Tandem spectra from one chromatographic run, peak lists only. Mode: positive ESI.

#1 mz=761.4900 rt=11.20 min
219.1363 [1.000], 744.6036 [0.251], 743.6459 [0.232], 688.5211 [0.172],
631.4952 [0.147], 701.3706 [0.088], 632.4419 [0.087], 703.5023 [0.076],
687.5833 [0.071], 203.1388 [0.067], 576.3459 [0.055], 486.4880 [0.055],
717.4521 [0.045], 485.3817 [0.040]

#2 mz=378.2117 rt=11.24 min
360.3572 [1.000], 361.2674 [0.528], 99.0929 [0.459], 115.1573 [0.414],
157.1474 [0.358], 248.2467 [0.318], 113.0975 [0.288], 123.1006 [0.283],
111.1252 [0.266], 141.1721 [0.224], 342.2013 [0.200], 101.1279 [0.169],
359.4081 [0.168], 343.1550 [0.142]

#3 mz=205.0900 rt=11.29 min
149.0943 [1.000], 187.1212 [0.848], 177.1676 [0.386], 163.1979 [0.355],
145.1817 [0.164], 123.1347 [0.078], 164.1132 [0.065], 188.0339 [0.036],
162.1967 [0.035], 200.1703 [0.022]

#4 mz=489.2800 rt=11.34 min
471.3309 [1.000], 480.7885 [0.375], 472.3168 [0.338], 431.2039 [0.250],
429.2826 [0.237], 317.1638 [0.206], 359.2710 [0.172], 377.1662 [0.167],
470.5034 [0.164], 453.4195 [0.164], 401.3123 [0.148], 454.4233 [0.128],
415.2399 [0.108], 433.3555 [0.107]

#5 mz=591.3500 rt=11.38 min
573.5337 [1.000], 574.4531 [0.467], 531.2933 [0.293], 533.3276 [0.269],
572.7908 [0.268], 461.3213 [0.206], 503.4275 [0.150], 555.4439 [0.133],
582.8830 [0.087], 517.3495 [0.081], 547.3382 [0.079], 545.4932 [0.076],
529.5295 [0.073], 447.2627 [0.070]

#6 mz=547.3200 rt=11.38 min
97.0646 [1.000], 123.0803 [0.904], 95.0852 [0.881], 133.0856 [0.831],
99.0440 [0.728], 109.1016 [0.711], 237.2219 [0.694], 113.0596 [0.691],
121.1009 [0.665], 123.1170 [0.628], 123.0415 [0.623], 137.1325 [0.617],
97.1005 [0.555], 255.1195 [0.553]

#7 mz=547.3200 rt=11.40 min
529.4041 [1.000], 530.3113 [0.503], 487.0805 [0.219], 417.2168 [0.213],
489.3295 [0.188], 459.2564 [0.166], 311.2749 [0.154], 528.3378 [0.099],
503.3172 [0.089], 511.4385 [0.088], 512.3936 [0.083], 501.4693 [0.066],
538.3365 [0.063], 473.3048 [0.062]

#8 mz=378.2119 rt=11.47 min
360.2374 [1.000], 361.2859 [0.917], 99.1109 [0.779], 97.1161 [0.521],
115.1127 [0.484], 157.1427 [0.441], 248.1649 [0.440], 141.1450 [0.417],
113.0887 [0.402], 101.1395 [0.394], 123.1519 [0.389], 318.2051 [0.207],
231.1562 [0.181], 85.1151 [0.173]

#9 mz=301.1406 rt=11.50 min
301.1444 [1.000], 283.2399 [0.925], 284.1156 [0.224], 241.2555 [0.188],
259.0658 [0.167], 213.0853 [0.146], 189.0968 [0.130], 227.1747 [0.122],
273.1917 [0.120], 243.2379 [0.117], 255.3114 [0.114], 257.1711 [0.099],
123.1667 [0.099], 171.0698 [0.095]

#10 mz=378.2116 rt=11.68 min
361.2938 [1.000], 360.3293 [0.935], 115.0588 [0.746], 99.0959 [0.566],
97.1109 [0.520], 248.1509 [0.478], 111.1060 [0.444], 157.0843 [0.428],
113.1239 [0.329], 123.1537 [0.314], 101.1135 [0.260], 141.1780 [0.259],
142.1821 [0.170], 318.2590 [0.156]

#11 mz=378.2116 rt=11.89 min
360.3135 [1.000], 361.2431 [0.548], 99.0815 [0.435], 248.2184 [0.325],
115.1278 [0.295], 141.1517 [0.258], 113.1133 [0.257], 101.1138 [0.226],
157.1474 [0.219], 123.0766 [0.214], 137.0310 [0.155], 85.0633 [0.143],
109.1414 [0.138], 318.2520 [0.134]

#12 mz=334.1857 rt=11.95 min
316.2419 [1.000], 317.2774 [0.937], 171.1351 [0.335], 299.2043 [0.277],
101.1397 [0.274], 109.1402 [0.188], 149.0846 [0.180], 157.1276 [0.175],
306.3098 [0.165], 167.0900 [0.164], 204.2462 [0.159], 276.3139 [0.117],
169.1791 [0.113], 241.1006 [0.099]

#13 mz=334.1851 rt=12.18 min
317.2759 [1.000], 316.2046 [0.702], 169.1045 [0.419], 97.0971 [0.399],
171.0931 [0.312], 113.1396 [0.281], 99.0737 [0.237], 274.0535 [0.211],
157.1331 [0.204], 115.1371 [0.200], 149.1033 [0.196], 299.1723 [0.174],
125.0761 [0.151], 167.2090 [0.137]

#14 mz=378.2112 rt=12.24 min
361.2538 [1.000], 115.1037 [0.722], 99.1120 [0.658], 248.1785 [0.638],
101.0595 [0.604], 97.1173 [0.569], 113.1332 [0.483], 141.1597 [0.443],
157.1779 [0.333], 123.1275 [0.305], 111.1201 [0.274], 142.1703 [0.259],
155.1339 [0.236], 318.2343 [0.210]

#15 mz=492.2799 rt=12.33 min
474.3803 [1.000], 475.2469 [0.756], 492.2850 [0.451], 362.2622 [0.445],
473.4352 [0.423], 457.3107 [0.259], 432.1245 [0.256], 157.0826 [0.224],
456.4411 [0.181], 415.0557 [0.158], 434.3282 [0.144], 113.0828 [0.139],
123.1381 [0.139], 111.1163 [0.129]

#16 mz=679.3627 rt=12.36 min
661.5124 [1.000], 662.5417 [0.631], 405.1631 [0.313], 565.4785 [0.194],
365.3353 [0.184], 433.2934 [0.179], 604.9443 [0.166], 461.3166 [0.142],
297.2320 [0.141], 501.4189 [0.133], 267.1688 [0.126], 449.1582 [0.123],
435.1492 [0.120], 377.8199 [0.120]

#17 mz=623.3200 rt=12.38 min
623.3174 [1.000], 434.1576 [0.692], 433.1546 [0.459], 435.1603 [0.119],
147.1171 [0.090], 244.9977 [0.081], 377.0917 [0.079], 378.0952 [0.069],
295.1097 [0.046], 148.1202 [0.038], 321.0291 [0.037], 566.2523 [0.037],
296.1131 [0.034], 189.1638 [0.031]

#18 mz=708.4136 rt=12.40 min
621.3576 [1.000], 622.3960 [0.209], 673.3951 [0.150], 689.5689 [0.119],
614.4053 [0.115], 690.4113 [0.114], 491.3071 [0.099], 593.4891 [0.095],
623.9667 [0.089], 691.6866 [0.089], 439.2671 [0.088], 604.7144 [0.087],
664.4108 [0.086], 578.3808 [0.085]

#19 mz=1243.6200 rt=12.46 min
622.4033 [1.000], 623.3932 [0.611], 621.3762 [0.537], 453.1969 [0.025],
509.8045 [0.021]

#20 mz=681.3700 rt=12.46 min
622.4219 [1.000], 639.4182 [0.411], 621.2814 [0.288], 551.4365 [0.109],
663.5580 [0.106], 625.3465 [0.086], 323.2701 [0.084], 411.3321 [0.057],
409.2992 [0.052], 623.5674 [0.049], 676.0457 [0.045], 662.5532 [0.039],
583.5670 [0.038], 419.2653 [0.036]

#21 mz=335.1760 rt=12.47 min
279.1360 [1.000], 243.2318 [0.565], 271.2335 [0.409], 223.0424 [0.201],
281.1649 [0.101], 215.1667 [0.089], 277.1692 [0.086], 205.1642 [0.048],
213.2362 [0.046], 193.1921 [0.038], 305.1040 [0.037], 317.3114 [0.032],
295.2229 [0.029], 283.1823 [0.027]

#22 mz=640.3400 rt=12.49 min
623.4048 [1.000], 584.3128 [0.449], 433.1880 [0.286], 434.1591 [0.266],
622.4088 [0.148], 387.2003 [0.112], 528.4379 [0.073], 580.2590 [0.061],
511.2737 [0.059], 352.3163 [0.055], 582.4069 [0.049], 388.2768 [0.046],
566.5516 [0.038], 631.5195 [0.033]

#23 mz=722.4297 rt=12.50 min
102.1276 [1.000], 184.0735 [0.974], 125.0000 [0.030]

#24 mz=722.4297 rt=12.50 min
184.0439 [1.000], 705.6351 [0.139], 704.7151 [0.063], 621.4513 [0.049],
662.5513 [0.036], 687.5257 [0.032], 661.6368 [0.031], 664.6320 [0.028],
663.5038 [0.023], 592.4162 [0.023], 659.5947 [0.021]

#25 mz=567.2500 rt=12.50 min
567.2537 [1.000], 378.0950 [0.496], 377.0911 [0.360], 511.1910 [0.278],
510.1880 [0.187], 379.0969 [0.125], 223.0520 [0.111], 455.1271 [0.109],
280.1175 [0.087], 454.1249 [0.085], 148.1207 [0.071], 279.1136 [0.068],
147.1178 [0.061], 281.1186 [0.061]

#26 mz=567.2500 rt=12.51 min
511.2527 [1.000], 510.2498 [0.650], 336.2265 [0.112], 509.2521 [0.098],
337.2212 [0.088], 272.2272 [0.060], 455.2000 [0.059], 335.2110 [0.058],
454.1462 [0.047], 271.2457 [0.040], 279.1180 [0.036], 273.2946 [0.036],
216.1752 [0.034], 280.1581 [0.032]

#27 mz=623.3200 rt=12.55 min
623.3174 [1.000], 434.1575 [0.627], 433.1545 [0.418], 435.1603 [0.112],
147.1170 [0.076], 244.9977 [0.076], 377.0919 [0.068], 378.0951 [0.063],
148.1204 [0.040], 566.2501 [0.033], 321.0287 [0.030], 295.1096 [0.028],
239.0467 [0.028], 296.1127 [0.027]

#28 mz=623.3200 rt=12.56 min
567.3407 [1.000], 566.3762 [0.593], 434.2257 [0.493], 433.2143 [0.344],
511.2883 [0.326], 510.2794 [0.286], 435.2238 [0.123], 336.2979 [0.123],
272.2456 [0.101], 335.2397 [0.082], 565.3828 [0.078], 271.2477 [0.074],
509.3472 [0.074], 242.2519 [0.065]

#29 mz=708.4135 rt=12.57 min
621.3932 [1.000], 688.0392 [0.269], 690.5696 [0.188], 578.4503 [0.162],
691.6214 [0.150], 647.6718 [0.130], 520.5760 [0.123], 630.1367 [0.119],
492.5137 [0.118], 650.2197 [0.117], 401.0198 [0.102], 622.4656 [0.101],
689.3873 [0.100], 662.4895 [0.090]

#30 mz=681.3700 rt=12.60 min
622.3406 [1.000], 621.4338 [0.487], 551.4031 [0.437], 663.3790 [0.425],
593.3419 [0.228], 567.4114 [0.147], 672.6741 [0.146], 637.3378 [0.122],
493.3228 [0.122], 475.6815 [0.121], 437.3099 [0.113], 664.1884 [0.109],
607.4004 [0.104], 623.2690 [0.103]

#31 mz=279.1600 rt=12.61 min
205.0795 [1.000], 261.2112 [0.311], 148.9876 [0.247], 223.0379 [0.166],
167.0980 [0.166], 215.1379 [0.083], 221.1349 [0.064], 243.1848 [0.035],
219.1928 [0.033], 233.2674 [0.031], 151.1755 [0.023]

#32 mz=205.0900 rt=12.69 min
149.0304 [1.000], 187.1891 [0.507], 163.1828 [0.292], 177.1688 [0.204],
161.1949 [0.128], 145.1093 [0.122], 147.1603 [0.106], 121.1620 [0.102],
135.1358 [0.090], 164.0379 [0.082], 188.2186 [0.034]

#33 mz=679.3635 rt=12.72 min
661.4641 [1.000], 662.5291 [0.556], 549.4781 [0.269], 619.4969 [0.260],
621.2560 [0.238], 184.1424 [0.198], 623.5259 [0.156], 491.2213 [0.146],
435.2497 [0.138], 622.2618 [0.105], 605.5820 [0.102], 463.5509 [0.100],
421.3858 [0.087], 505.4787 [0.085]

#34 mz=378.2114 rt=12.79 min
360.2988 [1.000], 99.1314 [0.750], 115.0817 [0.712], 361.1984 [0.638],
113.1002 [0.562], 123.1372 [0.527], 97.0881 [0.526], 248.0912 [0.473],
141.1860 [0.414], 157.0840 [0.403], 343.2212 [0.352], 111.1208 [0.327],
342.3678 [0.299], 109.1082 [0.286]

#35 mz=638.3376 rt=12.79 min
582.2458 [1.000], 526.1835 [0.358], 581.2437 [0.140], 525.1815 [0.117],
393.0862 [0.106], 394.0897 [0.078], 621.3080 [0.059], 337.0262 [0.042],
470.1209 [0.038], 469.1163 [0.026], 338.0286 [0.025], 123.0808 [0.025],
97.0649 [0.023]

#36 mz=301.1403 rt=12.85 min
301.1447 [1.000], 283.1475 [0.708], 255.1818 [0.295], 243.2702 [0.248],
284.2016 [0.224], 245.2015 [0.173], 213.2194 [0.146], 259.2643 [0.123],
171.1375 [0.110], 217.1958 [0.102], 215.2342 [0.101], 265.2209 [0.098],
201.2276 [0.079], 223.2119 [0.077]

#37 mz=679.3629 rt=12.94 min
184.0198 [1.000], 661.4919 [0.283], 662.4595 [0.204], 549.2725 [0.129],
621.4233 [0.068], 185.0341 [0.060], 619.4132 [0.059], 660.6013 [0.050],
591.2658 [0.044], 623.3565 [0.041], 421.3226 [0.040], 565.3344 [0.037],
519.3280 [0.037], 435.2997 [0.032]

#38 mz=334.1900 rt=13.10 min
317.1606 [1.000], 316.1625 [0.464], 111.1086 [0.282], 115.1329 [0.237],
101.1297 [0.237], 97.0461 [0.224], 169.1232 [0.211], 171.1410 [0.195],
113.0750 [0.163], 99.1170 [0.162], 149.1955 [0.152], 157.1491 [0.145],
298.2813 [0.137], 167.1573 [0.131]

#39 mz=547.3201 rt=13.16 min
529.4662 [1.000], 530.4867 [0.449], 311.3412 [0.209], 417.2914 [0.192],
459.3935 [0.185], 528.6400 [0.174], 265.2316 [0.166], 487.3462 [0.147],
237.2886 [0.138], 511.5047 [0.109], 503.3107 [0.099], 473.4023 [0.094],
209.1830 [0.093], 512.3580 [0.092]

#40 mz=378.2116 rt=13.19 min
360.4025 [1.000], 361.2380 [0.854], 97.1161 [0.565], 115.0900 [0.556],
157.0664 [0.402], 113.1414 [0.395], 318.3042 [0.377], 141.0922 [0.286],
123.1200 [0.272], 359.3443 [0.254], 101.0663 [0.233], 248.2228 [0.232],
231.1789 [0.130], 343.3006 [0.127]

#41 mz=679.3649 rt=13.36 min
184.0401 [1.000], 661.5964 [0.913], 662.5800 [0.668], 549.3678 [0.404],
619.2921 [0.321], 621.4047 [0.187], 660.8505 [0.187], 591.4364 [0.109],
491.3091 [0.101], 185.1859 [0.088], 533.3791 [0.087], 363.2398 [0.084],
565.4297 [0.074], 435.3463 [0.072]

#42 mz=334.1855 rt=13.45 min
317.2054 [1.000], 316.2395 [0.651], 97.1217 [0.241], 115.1055 [0.227],
113.1030 [0.224], 171.1654 [0.176], 156.9961 [0.173], 109.1281 [0.161],
299.3093 [0.159], 167.1258 [0.152], 169.1144 [0.142], 141.1536 [0.118],
271.1976 [0.101], 149.1236 [0.087]

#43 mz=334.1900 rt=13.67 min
317.2837 [1.000], 316.2090 [0.715], 101.1101 [0.346], 97.1024 [0.249],
149.0808 [0.222], 299.3660 [0.176], 167.1615 [0.172], 171.0869 [0.171],
169.1312 [0.158], 109.1287 [0.146], 157.1666 [0.146], 274.1757 [0.142],
125.1586 [0.132], 123.1418 [0.116]

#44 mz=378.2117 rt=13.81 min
360.3370 [1.000], 99.0850 [0.624], 361.2688 [0.577], 113.1187 [0.573],
248.1962 [0.555], 157.1197 [0.449], 97.0960 [0.441], 123.1580 [0.387],
142.1246 [0.258], 101.1030 [0.250], 141.1505 [0.240], 318.1069 [0.219],
137.1833 [0.178], 320.2130 [0.160]

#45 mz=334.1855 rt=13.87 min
317.1691 [1.000], 115.0709 [0.529], 169.1868 [0.387], 113.1003 [0.330],
171.1440 [0.287], 274.1611 [0.284], 123.0646 [0.242], 99.1333 [0.231],
299.2243 [0.230], 157.1470 [0.225], 167.2178 [0.196], 149.1897 [0.185],
155.1418 [0.168], 183.2293 [0.145]

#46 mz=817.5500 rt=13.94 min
687.5565 [1.000], 799.6694 [0.701], 800.6370 [0.697], 757.5639 [0.613],
219.1759 [0.400], 629.3642 [0.388], 433.2978 [0.356], 759.5139 [0.339],
573.4297 [0.281], 686.8984 [0.258], 515.2645 [0.249], 703.5756 [0.248],
571.4111 [0.240], 632.4935 [0.231]

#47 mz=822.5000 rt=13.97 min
586.4047 [1.000], 604.4388 [0.454], 766.6014 [0.358], 368.1913 [0.233],
386.1792 [0.155], 382.1827 [0.092], 325.2164 [0.072], 765.6447 [0.052],
588.4034 [0.049], 270.2047 [0.036], 548.3416 [0.031], 601.5587 [0.030],
804.5521 [0.023]

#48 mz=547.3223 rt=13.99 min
529.4085 [1.000], 530.3398 [0.536], 311.2347 [0.442], 487.1787 [0.226],
313.2598 [0.218], 417.3347 [0.201], 489.2862 [0.178], 459.2809 [0.117],
511.3714 [0.110], 528.7113 [0.103], 473.3824 [0.089], 237.2675 [0.084],
503.3939 [0.083], 359.1423 [0.071]

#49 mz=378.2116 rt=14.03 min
360.2568 [1.000], 361.1977 [0.858], 99.0544 [0.625], 113.0009 [0.546],
115.1191 [0.502], 97.1165 [0.457], 248.1975 [0.445], 359.4283 [0.379],
123.1463 [0.351], 157.1118 [0.322], 141.1756 [0.316], 101.0615 [0.254],
318.2063 [0.222], 111.1188 [0.210]

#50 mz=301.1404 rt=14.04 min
301.1391 [1.000], 283.1714 [0.811], 284.2751 [0.293], 240.2708 [0.267],
241.1228 [0.188], 243.1678 [0.137], 255.2204 [0.135], 213.1617 [0.121],
171.1034 [0.117], 259.2721 [0.115], 273.1320 [0.103], 189.1819 [0.091],
245.1260 [0.090], 155.0456 [0.085]

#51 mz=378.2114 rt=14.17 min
360.2577 [1.000], 361.2364 [0.535], 99.0269 [0.498], 115.1501 [0.439],
113.1000 [0.395], 123.0575 [0.395], 97.0843 [0.344], 111.0888 [0.336],
101.1401 [0.302], 248.1886 [0.300], 141.0959 [0.282], 157.2052 [0.275],
320.2672 [0.199], 231.1968 [0.159]

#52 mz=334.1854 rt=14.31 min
317.2496 [1.000], 316.3413 [0.630], 101.1049 [0.316], 299.2310 [0.249],
115.1253 [0.236], 169.1331 [0.195], 149.0068 [0.167], 109.0999 [0.142],
274.3209 [0.135], 99.1148 [0.124], 167.0855 [0.113], 171.1179 [0.112],
292.3296 [0.109], 276.2008 [0.108]

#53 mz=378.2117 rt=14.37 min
360.2433 [1.000], 361.1825 [0.660], 115.1162 [0.437], 99.0722 [0.431],
157.1457 [0.385], 111.0513 [0.339], 113.1372 [0.324], 141.1535 [0.268],
123.1615 [0.267], 248.2020 [0.224], 137.1101 [0.150], 343.1841 [0.143],
95.1226 [0.125], 139.1586 [0.125]

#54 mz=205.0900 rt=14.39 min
149.0569 [1.000], 187.1725 [0.417], 163.1317 [0.325], 177.1669 [0.220],
145.1110 [0.177], 135.1596 [0.147], 109.1500 [0.115], 161.1859 [0.102],
95.1307 [0.060], 163.9396 [0.049], 111.1428 [0.023]

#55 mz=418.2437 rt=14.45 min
401.2725 [1.000], 275.0823 [0.985], 127.1507 [0.454], 363.2814 [0.352],
402.3026 [0.246], 149.0508 [0.230], 293.2456 [0.184], 289.2348 [0.132],
261.2363 [0.125], 359.2318 [0.117], 383.3690 [0.093], 71.0652 [0.083],
373.3775 [0.083], 384.2849 [0.079]

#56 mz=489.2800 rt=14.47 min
471.3597 [1.000], 480.8918 [0.464], 328.2939 [0.425], 377.2277 [0.328],
472.3321 [0.255], 327.2494 [0.208], 317.2117 [0.186], 429.3179 [0.178],
433.3340 [0.154], 431.3409 [0.112], 359.3175 [0.102], 443.3189 [0.099],
478.0131 [0.094], 401.2608 [0.085]

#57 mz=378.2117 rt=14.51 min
360.3042 [1.000], 99.0327 [0.923], 361.2531 [0.827], 248.1672 [0.474],
97.0817 [0.469], 157.1106 [0.460], 113.1240 [0.436], 141.0924 [0.430],
115.1503 [0.411], 101.0632 [0.392], 111.1105 [0.307], 318.1175 [0.287],
123.1515 [0.235], 342.0256 [0.220]

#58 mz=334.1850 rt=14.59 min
317.1757 [1.000], 316.2081 [0.466], 170.9922 [0.273], 97.0830 [0.240],
149.1841 [0.209], 113.1197 [0.204], 101.1075 [0.188], 167.1308 [0.150],
110.9862 [0.149], 274.2380 [0.135], 109.0726 [0.134], 299.1467 [0.128],
169.1555 [0.119], 204.2295 [0.104]

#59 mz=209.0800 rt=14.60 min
191.0604 [1.000], 149.0459 [0.811], 167.0578 [0.406], 151.1441 [0.064],
163.1914 [0.041]

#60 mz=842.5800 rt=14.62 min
712.7256 [1.000], 463.1343 [0.876], 782.3133 [0.717], 824.6729 [0.672],
770.6964 [0.654], 626.3489 [0.572], 757.0283 [0.560], 324.2238 [0.542],
482.3488 [0.522], 485.4732 [0.513], 325.1358 [0.487], 498.2579 [0.474],
461.3679 [0.453], 480.1618 [0.416]

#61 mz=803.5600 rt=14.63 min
219.1743 [1.000], 220.1775 [0.819], 221.1806 [0.156], 184.0732 [0.074],
716.4335 [0.071], 377.9648 [0.048], 525.7723 [0.046], 625.1447 [0.044],
674.1364 [0.042], 107.1063 [0.040], 195.8278 [0.040], 325.8166 [0.039],
447.3954 [0.038], 260.1735 [0.037]

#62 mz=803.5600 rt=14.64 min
219.1588 [1.000], 220.1545 [0.815], 786.3506 [0.684], 221.1320 [0.167],
730.4992 [0.105], 729.6918 [0.064], 203.1033 [0.064], 784.8428 [0.059],
204.1585 [0.041], 673.4470 [0.037], 504.9654 [0.031], 561.3287 [0.031],
562.3786 [0.026], 743.5586 [0.021]

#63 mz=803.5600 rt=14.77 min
219.1743 [1.000], 220.1777 [0.734], 221.1812 [0.148], 663.8435 [0.032],
625.1312 [0.028], 163.8153 [0.028], 204.1468 [0.027], 680.9982 [0.026],
432.3240 [0.026], 594.6249 [0.026], 95.0688 [0.026], 361.8613 [0.025],
469.0643 [0.023]

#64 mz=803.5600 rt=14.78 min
219.2009 [1.000], 220.1709 [0.793], 786.5699 [0.568], 221.1981 [0.202],
730.6379 [0.122], 785.5884 [0.121], 203.1510 [0.078], 729.7697 [0.058],
784.4357 [0.050], 204.1482 [0.038], 505.2520 [0.026], 562.3418 [0.025],
561.4208 [0.024], 728.9547 [0.021]

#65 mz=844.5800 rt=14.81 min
809.6392 [1.000], 827.8605 [0.967], 826.7872 [0.794], 398.3141 [0.657],
713.4808 [0.582], 369.2361 [0.517], 644.2880 [0.508], 788.6688 [0.496],
724.5620 [0.492], 782.9201 [0.487], 714.5994 [0.461], 785.6048 [0.454],
757.6619 [0.434], 526.3282 [0.429]

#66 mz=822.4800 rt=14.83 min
604.3337 [1.000], 763.6075 [0.330], 762.4297 [0.221], 804.5800 [0.174],
549.6717 [0.151], 692.4198 [0.150], 702.3807 [0.132], 637.4073 [0.120],
735.5223 [0.102], 803.7236 [0.085], 766.5003 [0.084], 386.1342 [0.083],
550.5532 [0.076], 518.4529 [0.066]

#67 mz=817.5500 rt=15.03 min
219.0876 [1.000], 744.4601 [0.455], 687.4836 [0.272], 743.6318 [0.188],
757.3990 [0.135], 799.8757 [0.127], 688.5396 [0.118], 759.5600 [0.109],
800.7631 [0.101], 557.2912 [0.096], 632.4115 [0.095], 799.1896 [0.080],
571.3482 [0.073], 729.4734 [0.062]

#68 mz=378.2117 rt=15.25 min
360.3089 [1.000], 361.1239 [0.972], 99.0575 [0.671], 115.1059 [0.580],
113.1268 [0.574], 157.1085 [0.500], 95.1149 [0.425], 248.1695 [0.404],
111.1202 [0.329], 123.1546 [0.325], 343.2258 [0.289], 141.0800 [0.268],
139.1825 [0.255], 142.0948 [0.254]

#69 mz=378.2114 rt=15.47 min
360.3053 [1.000], 97.1263 [0.709], 361.2226 [0.631], 157.1067 [0.557],
113.0448 [0.540], 115.0612 [0.497], 123.0594 [0.425], 111.1399 [0.368],
248.1905 [0.318], 141.1777 [0.290], 142.1520 [0.247], 95.1339 [0.194],
318.2397 [0.193], 155.1171 [0.159]

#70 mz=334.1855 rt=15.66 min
317.1307 [1.000], 316.2189 [0.686], 97.1219 [0.434], 115.1514 [0.382],
101.1394 [0.321], 169.0198 [0.295], 171.1375 [0.263], 274.1812 [0.255],
109.1164 [0.221], 113.1289 [0.206], 157.1387 [0.192], 141.1118 [0.190],
288.2734 [0.180], 299.2713 [0.131]

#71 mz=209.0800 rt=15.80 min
191.0568 [1.000], 149.0518 [0.979], 167.0607 [0.661], 151.0644 [0.056],
163.1193 [0.043], 139.1749 [0.030], 113.1247 [0.028]

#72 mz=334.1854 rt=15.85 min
317.2239 [1.000], 316.3590 [0.836], 101.1272 [0.307], 171.1727 [0.235],
99.0827 [0.233], 109.1426 [0.214], 113.1170 [0.203], 157.1808 [0.199],
169.1477 [0.192], 215.2328 [0.167], 299.3186 [0.145], 141.1194 [0.142],
139.0756 [0.142], 143.0276 [0.128]

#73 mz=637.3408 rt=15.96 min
431.2130 [1.000], 375.1857 [0.412], 581.3270 [0.135], 367.2634 [0.131],
353.2372 [0.059], 311.1921 [0.054], 385.2618 [0.047], 417.1881 [0.043],
337.2117 [0.042], 281.1418 [0.033], 431.8799 [0.031], 319.1066 [0.024]

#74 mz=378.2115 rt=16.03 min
360.2628 [1.000], 99.0631 [0.889], 115.1260 [0.586], 361.3011 [0.583],
97.0423 [0.398], 113.1425 [0.394], 123.1155 [0.337], 101.0532 [0.282],
248.1583 [0.249], 141.1270 [0.246], 157.1708 [0.243], 111.1369 [0.197],
318.2678 [0.151], 109.1183 [0.145]

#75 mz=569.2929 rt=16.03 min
457.1692 [1.000], 401.1071 [0.198], 513.2318 [0.155]

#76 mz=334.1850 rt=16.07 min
317.2184 [1.000], 316.1538 [0.810], 157.1606 [0.227], 97.1270 [0.218],
101.1073 [0.199], 169.1401 [0.192], 149.1065 [0.147], 299.1273 [0.143],
137.1472 [0.135], 167.1688 [0.134], 111.1056 [0.125], 109.1169 [0.117],
243.2843 [0.107], 123.0704 [0.089]

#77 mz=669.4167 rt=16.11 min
611.4153 [1.000], 651.5309 [0.659], 539.4805 [0.428], 309.1836 [0.362],
609.5634 [0.301], 367.2122 [0.247], 652.6400 [0.225], 593.4412 [0.224],
425.3188 [0.202], 625.5231 [0.201], 353.2542 [0.193], 365.2340 [0.186],
439.4060 [0.176], 571.7279 [0.171]

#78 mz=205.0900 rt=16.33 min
149.0587 [1.000], 187.1203 [0.432], 163.2026 [0.373], 145.1545 [0.221],
177.1521 [0.191], 147.1593 [0.171], 161.1531 [0.154], 164.0229 [0.135],
109.1163 [0.122], 104.1406 [0.047], 123.1166 [0.041], 190.1191 [0.032],
121.1276 [0.021]

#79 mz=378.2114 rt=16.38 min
360.2828 [1.000], 361.2775 [0.612], 99.0524 [0.477], 115.1083 [0.444],
248.2902 [0.423], 97.1206 [0.328], 111.0779 [0.310], 113.1377 [0.298],
123.1318 [0.290], 137.1064 [0.256], 141.1499 [0.251], 359.2027 [0.208],
157.1615 [0.207], 231.1811 [0.178]

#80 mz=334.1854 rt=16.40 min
317.1174 [1.000], 316.1747 [0.810], 299.1283 [0.361], 157.1665 [0.266],
171.1394 [0.265], 149.0596 [0.262], 101.1209 [0.249], 115.1276 [0.233],
204.1786 [0.209], 167.1698 [0.190], 99.1324 [0.185], 169.1427 [0.175],
274.1908 [0.152], 108.8753 [0.122]

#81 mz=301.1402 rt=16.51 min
283.1702 [1.000], 284.2144 [0.267], 240.2080 [0.244], 241.1419 [0.241],
245.0627 [0.179], 255.1416 [0.160], 257.1699 [0.115], 213.1210 [0.102],
282.1340 [0.086], 169.1349 [0.085], 173.0221 [0.083], 273.1224 [0.076],
137.1357 [0.072], 155.0872 [0.072]

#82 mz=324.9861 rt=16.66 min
307.2248 [1.000], 289.3179 [0.219], 267.1370 [0.203], 279.3123 [0.177],
137.1306 [0.159], 264.7390 [0.103], 209.1349 [0.096], 151.1145 [0.083],
155.1073 [0.082], 237.1340 [0.076], 306.3100 [0.074], 236.1724 [0.071],
251.2433 [0.065], 266.2164 [0.060]

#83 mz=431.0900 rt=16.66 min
343.0155 [1.000], 361.0262 [0.932], 149.0449 [0.464], 342.0182 [0.376],
360.0291 [0.350], 341.0176 [0.231], 359.0287 [0.217], 151.0416 [0.137],
431.0872 [0.100], 326.9836 [0.079], 147.0657 [0.073], 167.0556 [0.069],
150.0438 [0.061], 225.0434 [0.057]

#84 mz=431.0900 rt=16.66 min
343.0256 [1.000], 342.0502 [0.270], 360.9875 [0.218], 341.0557 [0.216],
359.9527 [0.044], 358.9847 [0.034]

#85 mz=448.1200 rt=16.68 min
362.0263 [1.000], 344.0154 [0.991], 343.0160 [0.452], 361.0255 [0.417],
149.0453 [0.278], 360.0283 [0.238], 432.0858 [0.228], 342.0190 [0.221],
151.0411 [0.127], 341.0023 [0.097], 149.0209 [0.068], 426.9291 [0.068],
327.9806 [0.066], 225.0531 [0.066]

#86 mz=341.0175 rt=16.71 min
325.0034 [1.000], 323.2971 [0.132], 209.1126 [0.040], 327.0499 [0.035],
253.2003 [0.033], 281.3086 [0.032], 295.2954 [0.029], 267.1759 [0.027],
137.1575 [0.020]

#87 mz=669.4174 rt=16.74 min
611.4759 [1.000], 571.6279 [0.273], 651.6928 [0.149], 407.2438 [0.111],
539.3461 [0.108], 609.5380 [0.067], 425.3150 [0.063], 393.3232 [0.059],
307.1413 [0.058], 545.2364 [0.055], 297.1359 [0.054], 613.3387 [0.052],
321.3478 [0.047], 409.2859 [0.046]

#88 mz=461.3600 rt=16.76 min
289.1921 [1.000], 141.1245 [0.884], 303.2450 [0.581], 445.0751 [0.548],
155.1379 [0.524], 307.1705 [0.415], 321.3426 [0.288], 443.4066 [0.187],
149.1146 [0.087], 97.0332 [0.080], 191.1650 [0.047], 384.1181 [0.044],
388.2982 [0.039], 404.3648 [0.033]

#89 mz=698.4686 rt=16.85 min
611.4113 [1.000], 681.4456 [0.162], 680.6805 [0.115], 610.5969 [0.081],
639.5334 [0.068], 663.5344 [0.060], 622.4562 [0.050], 600.6146 [0.049],
638.3298 [0.042], 680.0034 [0.039], 640.3941 [0.035], 516.5843 [0.034],
535.6408 [0.027], 311.3740 [0.025]

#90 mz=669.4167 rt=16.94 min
571.5385 [1.000], 539.3299 [0.748], 651.3438 [0.691], 545.5242 [0.552],
611.4178 [0.542], 544.4853 [0.349], 609.4142 [0.334], 311.3232 [0.275],
351.1793 [0.264], 652.4620 [0.244], 565.4029 [0.241], 381.1414 [0.231],
595.4315 [0.222], 367.3069 [0.220]

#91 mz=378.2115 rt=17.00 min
360.3506 [1.000], 361.2226 [0.737], 99.1252 [0.565], 115.1431 [0.448],
248.1077 [0.399], 113.0652 [0.282], 97.1281 [0.265], 111.0909 [0.202],
157.1913 [0.188], 109.0778 [0.168], 101.0761 [0.165], 320.1188 [0.150],
363.2629 [0.149], 343.3053 [0.148]

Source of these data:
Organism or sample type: Homo sapiens
Instrument: LTQ Orbitrap Velos
Preparation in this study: Lipids extracted from cell monolayers by chloroform/methanol (MPLEx); lipid phase analysed by LC-MS/MS on an LTQ Orbitrap Velos, positive mode.
Material: hepatocarcinoma cell line cells
Extract: chloroform/methanol lipid phase (MPLEx)
Treatment: mock infection (no virus)
Time: 0 h
Method: lipidomics LC-MS/MS positive mode, LTQ Orbitrap Velos
Dataset: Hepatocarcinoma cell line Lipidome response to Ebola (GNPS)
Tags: omics, lipidomics, Ebola
